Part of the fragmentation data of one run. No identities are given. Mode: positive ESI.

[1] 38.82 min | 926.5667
strong (>30%): 866.5715 839.4987 841.4835 909.3562 523.5556 840.5439 908.2758 522.5801 891.5198 852.5200
medium (5-30%): 800.9119 850.8829 621.7081 853.4268 842.4329 684.5649 596.3007 286.9694

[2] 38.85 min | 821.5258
strong (>30%): 184.0720 339.2868
medium (5-30%): 385.2698 311.2341 638.4769 293.2254 337.2714 95.0854
weak (<5%): 185.0763 104.1064 124.9991 135.1150 109.1005 630.4985 121.1006 213.1629 387.2874 129.0538

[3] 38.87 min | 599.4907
strong (>30%): 314.2242 313.2291 315.2149
weak (<5%): 268.1854 269.2437 201.0753 581.3299 263.1356 267.2149 582.3822 240.1657 317.2819 159.0783 312.2331 172.1025 319.3159 258.2605 199.0842

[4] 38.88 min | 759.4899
strong (>30%): 449.2684 184.0294 503.3292 623.5194
medium (5-30%): 313.2305 293.1992 574.5305 349.2927 211.0144 367.2335 375.2376 185.1335 741.4219 393.2866 311.2623 491.3004 265.1749 223.1141

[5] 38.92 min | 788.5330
strong (>30%): 183.9934 603.5592
medium (5-30%): 647.5229 770.5508 729.5381
weak (<5%): 198.9823 185.0628 728.7498 535.3936 771.3959 745.5409 573.5988 476.7300 730.6329 450.2791 510.2614 524.4956 478.2981

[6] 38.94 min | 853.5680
strong (>30%): 835.5941 389.3457 184.0271
medium (5-30%): 385.3322 766.5850 469.2986 794.4774 668.5614 465.2717 756.6754 836.5538 675.6068 790.5742 793.6809 687.6091 712.6760 825.4949 595.2799

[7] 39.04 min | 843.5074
strong (>30%): 339.2870 407.2529 505.2286 385.2709 120.9654 184.0719 459.2451
medium (5-30%): 195.0012 487.2071 361.2687 507.2440 351.2147
weak (<5%): 95.0850 337.2713 387.2859 409.2694 93.0692 425.2635

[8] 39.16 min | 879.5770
strong (>30%): 861.6013 694.5338 495.4410 541.3051 695.5615
medium (5-30%): 574.6467 792.5629 849.5079 820.6757 573.7484 805.2260 862.5844 509.0993 630.5380 680.3972 790.5826 549.3780 821.5948

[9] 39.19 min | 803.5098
strong (>30%): 339.2289 385.2438 785.5432
medium (5-30%): 184.0240 311.2530 744.5593 631.5842 465.2006 619.5028 185.0947 293.1390 729.5648 475.2135 723.6355 745.5607 602.4954
weak (<5%): 367.3148 337.3188

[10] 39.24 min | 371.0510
strong (>30%): 355.0612 328.9653
medium (5-30%): 194.9739 353.0326 259.1261 295.0294
weak (<5%): 311.0279 241.2255 268.9567 355.8629 129.1006 283.0363 147.0913 354.1103 352.2857 160.9717 203.0573 329.8563

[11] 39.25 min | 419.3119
strong (>30%): 275.0606 127.0746
medium (5-30%): 148.9584 293.1834 85.0854 289.1433 260.9595 71.0934 401.3535
weak (<5%): 141.1147 307.2542 113.1129 374.2579 225.1449 383.3258 295.2009 194.8777 361.1169

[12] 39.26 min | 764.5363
strong (>30%): 623.4813
medium (5-30%): 184.0096 746.5913 547.4799 706.6233
weak (<5%): 313.2207 764.5309 437.2242 184.9292 401.3416 400.3069 579.7242 705.6173 367.3303 747.4640 721.5818 435.2540 527.0775

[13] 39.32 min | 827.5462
strong (>30%): 183.9519 810.5299 769.5597 643.5695 687.5948 741.5405
medium (5-30%): 185.0170 598.5533 597.5703 755.4685 768.5337 688.5118 645.3400 811.4124 548.5278 669.6588 770.3716 471.4391

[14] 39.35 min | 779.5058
strong (>30%): 761.5137 386.2327 387.2886 385.2413
medium (5-30%): 314.2367 313.2643 638.4913 622.5394 315.2893 312.2346 184.0321 721.5496 293.2740 625.4340 760.9009 294.1775 705.5402 311.1666

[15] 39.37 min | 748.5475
strong (>30%): 183.9810
medium (5-30%): 730.5291 496.3206 364.2095 494.3193
weak (<5%): 689.4420 385.2378 607.4383 478.4005 731.4238 565.5582 688.3522 510.3386 650.6456 690.3353 563.5747 388.2969 476.3985

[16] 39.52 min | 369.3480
strong (>30%): 280.9725
medium (5-30%): 351.2133 147.0698 327.1479 352.1945 282.0771 299.0387 113.0902 207.9082 313.2058 309.2045
weak (<5%): 311.0039 219.1925 295.2485 243.2563 324.1663 215.1493 149.1104

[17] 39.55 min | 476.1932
strong (>30%): 459.1788
medium (5-30%): 431.3184 369.0754 458.3827 221.1523 443.1817
weak (<5%): 413.2912 295.1740 416.3020 418.1845 415.4201 460.0092 346.7457 169.0425 177.0141 263.1713 137.8759 395.2941

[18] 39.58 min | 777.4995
strong (>30%): 184.0719 313.2714 385.2708 311.2347
medium (5-30%): 293.2242 777.5007 185.0757 269.2234 155.0096
weak (<5%): 367.2625 449.2616 129.0537 213.1622 171.1155 227.1783 185.1332 95.0848 211.1449

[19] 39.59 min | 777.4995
strong (>30%): 759.4777 385.2842 313.2655
medium (5-30%): 311.2050 184.0273 293.1628 449.2320 760.2904 465.3028 623.5806
weak (<5%): 269.2360 367.2883 386.1898 503.3440 185.0428 637.6910 653.7299 636.5154

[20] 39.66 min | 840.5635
strong (>30%): 184.0721
medium (5-30%): 437.2011 438.2041 509.2021 510.2050 766.4301 623.4960 385.2702 655.5582
weak (<5%): 313.2711 198.9719 146.9816 124.9988 207.9983 185.0771 108.0176 236.9277 656.7014

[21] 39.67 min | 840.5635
strong (>30%): 655.5382 623.4692 759.4760 385.2982
medium (5-30%): 437.1849 822.7003 313.2468 438.2075 777.5728 509.2206 510.2294 184.0105 766.3900 781.5923 511.1677 795.4668 698.4677
weak (<5%): 699.5765

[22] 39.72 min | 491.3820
strong (>30%): 473.2994 428.4115 431.2444 474.2842 446.3213
medium (5-30%): 403.3269 417.2355 429.2271 415.3968 341.3408 399.2145 433.1886 365.1978 195.1180 482.7039 483.8996 190.1058 342.2148

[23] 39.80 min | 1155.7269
strong (>30%): 540.5626 702.5613 522.8206 1137.4072 864.6437
medium (5-30%): 822.7701 547.1082 1052.4569 829.5133 1074.0715 1051.6726 995.7866 753.5857 722.6010 826.6919 675.6100 1095.4597 487.3553

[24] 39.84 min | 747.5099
strong (>30%): 184.0381 729.5802 689.4834 649.6429 606.6581 688.5377
medium (5-30%): 364.1768 730.6924 313.2338 337.3385 365.2787 463.3174 383.1575 185.0777 384.1995 575.5342 562.4872 447.2292

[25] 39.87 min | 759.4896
strong (>30%): 449.2482 184.0228 623.5348 503.2694
medium (5-30%): 574.4933 313.2500 293.1854 349.2352 375.1794 185.1109 367.2190 211.0090 393.3033 741.5914 491.2911 223.1331 311.1802 331.2314

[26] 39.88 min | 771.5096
strong (>30%): 184.0719
medium (5-30%): 599.4988 588.4651 361.2696 185.0754 313.2727 269.2231 287.2355
weak (<5%): 543.4787 146.9798 256.1769 753.5685 470.1605 217.7706 284.0594 527.2570 98.9826 602.0559

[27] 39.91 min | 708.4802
strong (>30%): 184.0722 567.4370
medium (5-30%): 185.0756 186.0764 523.4690 95.0851
weak (<5%): 109.1006 257.2095 262.2515 183.1731 131.0847 93.0697 119.0850 124.9995 91.0538 385.2724 145.1003 107.0853

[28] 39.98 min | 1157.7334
strong (>30%): 541.1067 1071.3296 1140.1498 541.7582
medium (5-30%): 865.8403 523.5060 1097.8912 649.5577 701.3102 255.1658 704.7438 864.7061 524.7761 565.5563 784.3828 873.6434 1127.5811 982.7776

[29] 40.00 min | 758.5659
strong (>30%): 183.9668 573.4923
medium (5-30%): 449.2371 503.1600 623.5190 699.4934 428.9143 313.1768 740.4594 375.1910
weak (<5%): 617.5519 281.0862 698.4446 211.0978 367.3048 311.1503 349.2561 293.2408

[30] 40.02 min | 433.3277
strong (>30%): 275.1461 141.0792 289.0739 127.0328 293.0765 307.1530 85.0819
medium (5-30%): 320.8731 322.8869 415.3510 287.8875 148.9591 318.9355 167.0488
weak (<5%): 416.2809 211.0766 433.3319 381.2997

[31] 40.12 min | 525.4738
strong (>30%): 212.1531 507.3765 240.1929 211.1137 239.1729 241.2215 213.1096
medium (5-30%): 124.0951 123.1379 109.0795 138.0560 111.1186 184.0706 110.1303 152.1535 223.1873 193.0935 194.1846

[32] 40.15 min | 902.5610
strong (>30%): 842.4290 884.7100 815.6776 603.6494
medium (5-30%): 885.6349 740.5247 717.6124 844.5415 640.4649 817.6731 567.6592 601.6388 605.6143 708.6273 749.5790 866.5179 363.3088 623.5537

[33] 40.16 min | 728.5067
strong (>30%): 184.0163
medium (5-30%): 185.0007 669.4951 186.0144
weak (<5%): 545.5468 710.6536 728.5090 441.3267 527.1824 670.6445

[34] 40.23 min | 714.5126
strong (>30%): 184.0188 696.6764 616.5543
medium (5-30%): 573.6016 523.5601 655.4999 669.4725 395.2255 697.4042 361.3959 412.4642 617.7020 633.6188 387.2786 484.5766 626.5143 229.0898 323.4014

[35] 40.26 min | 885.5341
strong (>30%): 625.5135 700.5679 624.5055
medium (5-30%): 623.5181 827.6113 368.2204 367.2100 314.3099 313.2415 369.3567 809.6871
weak (<5%): 311.3298 710.6531 312.1763 867.5583 643.5909 699.6344 626.3033

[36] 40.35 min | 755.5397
strong (>30%): 184.0719 254.2460
medium (5-30%): 681.3744 185.0753 195.0011 471.1760 443.1450 598.4830 524.4714
weak (<5%): 362.2752 313.2685 155.0097 244.2907 612.0316 99.0202 150.0941 515.3415 207.1258

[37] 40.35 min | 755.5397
strong (>30%): 614.4784 737.5088 598.5092
medium (5-30%): 681.4956 524.5223 184.0979 363.3414 362.2402 254.2398 517.1188 696.5601 314.3083 583.4828 471.1420 337.3694 523.5059 339.3514 443.2269

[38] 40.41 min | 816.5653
strong (>30%): 361.2141 599.4642
medium (5-30%): 183.9852 735.5055 753.4611 313.2250 798.5752 771.4323
weak (<5%): 361.9200 631.6143 269.1523 523.4144 185.0059 449.3290 756.4773 287.1985 438.1925 797.6782

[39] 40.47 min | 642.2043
strong (>30%): 593.0583 370.9985 355.0222
medium (5-30%): 445.0599 597.3321 607.2820 223.0520 577.0662
weak (<5%): 386.2511 207.0032 429.0627 624.4206 606.6497 371.9623 584.4617 280.9883 355.9595 591.4996

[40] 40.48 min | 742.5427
strong (>30%): 525.4749 184.0719 524.4714
medium (5-30%): 523.4686
weak (<5%): 286.2442 285.2408 314.2752 313.2717 240.2374 95.0849 212.2073 211.2046 287.2464 571.4669 109.1003 315.2774 239.2348 123.1158

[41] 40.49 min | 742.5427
strong (>30%): 525.4797 524.5138
medium (5-30%): 523.5029 526.2197
weak (<5%): 184.0372 571.5829 724.5991 601.4949

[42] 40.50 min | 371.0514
strong (>30%): 355.0641 329.0047
medium (5-30%): 353.2113 194.9868 259.1684
weak (<5%): 295.0058 355.8755 311.0767 241.1604 268.8485 283.1050 147.0445 129.0573 329.8796 203.0582 313.1982 286.8794

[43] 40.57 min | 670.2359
strong (>30%): 355.0244 371.0400 593.0689 445.0378
medium (5-30%): 607.1629 577.0795 223.0935 429.1971 206.9733
weak (<5%): 652.6619 355.9311 280.9978 611.5788 464.2636 297.0989 519.2050 651.7891 610.5455

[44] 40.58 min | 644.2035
strong (>30%): 595.1501 373.0595
medium (5-30%): 447.1544 357.0526 371.1385 355.1786 609.2494 594.1678 372.1760 356.0225 223.0073 445.1058
weak (<5%): 578.9612 225.0970 626.2963 627.5270 403.2991 208.9934

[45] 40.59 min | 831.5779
strong (>30%): 813.6636 184.0872 493.3150 786.5583 646.5335 283.0524
medium (5-30%): 495.3267 523.5862 549.5442 771.5741 598.7699 568.4025 772.6113 571.6021 813.0309 561.2026 757.4967 648.3237

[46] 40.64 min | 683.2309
strong (>30%): 665.3961 184.0063 624.5125 664.4940
medium (5-30%): 428.9045 602.7384 623.1616 638.4267 637.7504 195.0257 184.9868 186.0678 620.3756 628.8938 589.3694 495.3130 153.0501 607.3253

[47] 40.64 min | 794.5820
strong (>30%): 100.1116 184.0720
medium (5-30%): 523.4689
weak (<5%): 95.0851 313.2719 124.9991 109.1005 433.2301 285.2408 434.2326 123.1164 239.2343 211.2041 314.2756 338.2747 185.0757

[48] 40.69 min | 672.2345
strong (>30%): 595.0648 357.0508 355.1380 373.1706 371.1971
medium (5-30%): 356.1000 447.1172 609.2172 223.0555 654.3738 372.1532 579.1481 446.1525 445.0964 612.5500 655.1924 613.4730 608.2370

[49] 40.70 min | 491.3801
strong (>30%): 446.3340 473.3264
medium (5-30%): 428.4135 474.3982 427.4614 434.4931 431.2523 343.2496 401.3163 237.2104 328.2470 402.0315 455.4507 433.2806 393.3763 404.1069 435.1400 290.1398

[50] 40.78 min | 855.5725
strong (>30%): 837.5819
medium (5-30%): 524.5165 495.3918 517.3322 550.7126 670.5269 797.4553 387.3452 698.6421 469.3055 734.5636 595.4313
weak (<5%): 389.3481 795.5830 811.3890 184.0297 627.4419 727.1565

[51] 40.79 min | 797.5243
strong (>30%): 184.0719
medium (5-30%): 387.2863 185.0751 313.2724 100.1115
weak (<5%): 124.9994 339.2855 295.2420 369.2738 215.1781 625.5261 361.2754 738.7330 340.2873 139.8880 715.1074 662.1255 338.2755

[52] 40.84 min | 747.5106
strong (>30%): 337.2230 184.0333 711.5846 729.6825 689.4436
medium (5-30%): 313.2357 606.6335 575.4348 487.2395 688.3839 393.2050 730.7419 576.2703 565.4354 365.3679 384.2881
weak (<5%): 364.2198 185.1024

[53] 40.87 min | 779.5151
strong (>30%): 184.0720 387.2870 313.2724
medium (5-30%): 295.2398 185.0760 369.2758 339.2873 95.0850 186.0766 329.2437 155.0093 215.1769 269.2240 331.2592
weak (<5%): 145.1004 201.1635 213.1620 343.2601

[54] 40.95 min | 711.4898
strong (>30%): 575.5648 449.2268 375.1826 393.1809 301.1795 263.1866 319.2835 455.2383
medium (5-30%): 245.2544 154.8981 210.9556 283.2017 557.5687 189.0278 473.3426 399.2563 313.1979 539.5544

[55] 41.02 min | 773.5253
strong (>30%): 339.2728 184.0405 337.2617 755.5443
medium (5-30%): 714.5577 715.5283 601.6387 737.5968 185.1130 632.5834 756.5623 588.5917 713.5897 675.6656
weak (<5%): 503.4041 497.4572 417.3785 419.2111

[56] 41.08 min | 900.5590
strong (>30%): 882.6904 813.5886 883.8611 815.5548 840.5330 739.3629 814.4799
medium (5-30%): 706.7114 627.5553 579.4515 818.3416 724.5103 602.4570 618.7122 811.6466 842.6392 507.3451 859.3210

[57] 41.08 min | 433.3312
strong (>30%): 289.0323 275.1031 141.0704 127.0255 85.0729
medium (5-30%): 307.1182 293.0832 99.0733 148.9460 320.8585
weak (<5%): 388.3328 322.9619 415.2512 167.0220 239.1723 289.8046 318.9043

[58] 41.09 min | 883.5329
strong (>30%): 623.4982
medium (5-30%): 367.2197 313.2427 698.6127
weak (<5%): 311.1942 641.5575 293.2057 624.3414 555.2594 865.6630 627.3353 809.4844 537.3340

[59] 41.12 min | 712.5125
strong (>30%): 530.4504 654.4421
medium (5-30%): 155.0093 184.0718 211.0351
weak (<5%): 156.0127 98.9836 95.0850 146.9807 109.1003 212.0380 136.9988 157.0132 376.2288 490.4592 213.0394 121.1002 261.2149

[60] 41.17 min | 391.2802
strong (>30%): 148.9848 279.0806
medium (5-30%): 113.0904 167.0105 261.1578 374.2947 373.3322
weak (<5%): 324.3101 251.0688 314.3495 342.2634 292.1884 176.2113 349.3283 331.1309 263.1213 233.0774 247.1053

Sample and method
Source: Mus musculus
Study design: Lipidomics of mouse lungs during normal postnatal development, comparing post-natal day 7, day 14 and adult animals. Lipid fractions from a modified Folch extraction were analysed by LC-MS/MS.
Strain: C57BL/6J
Material: lung
Method: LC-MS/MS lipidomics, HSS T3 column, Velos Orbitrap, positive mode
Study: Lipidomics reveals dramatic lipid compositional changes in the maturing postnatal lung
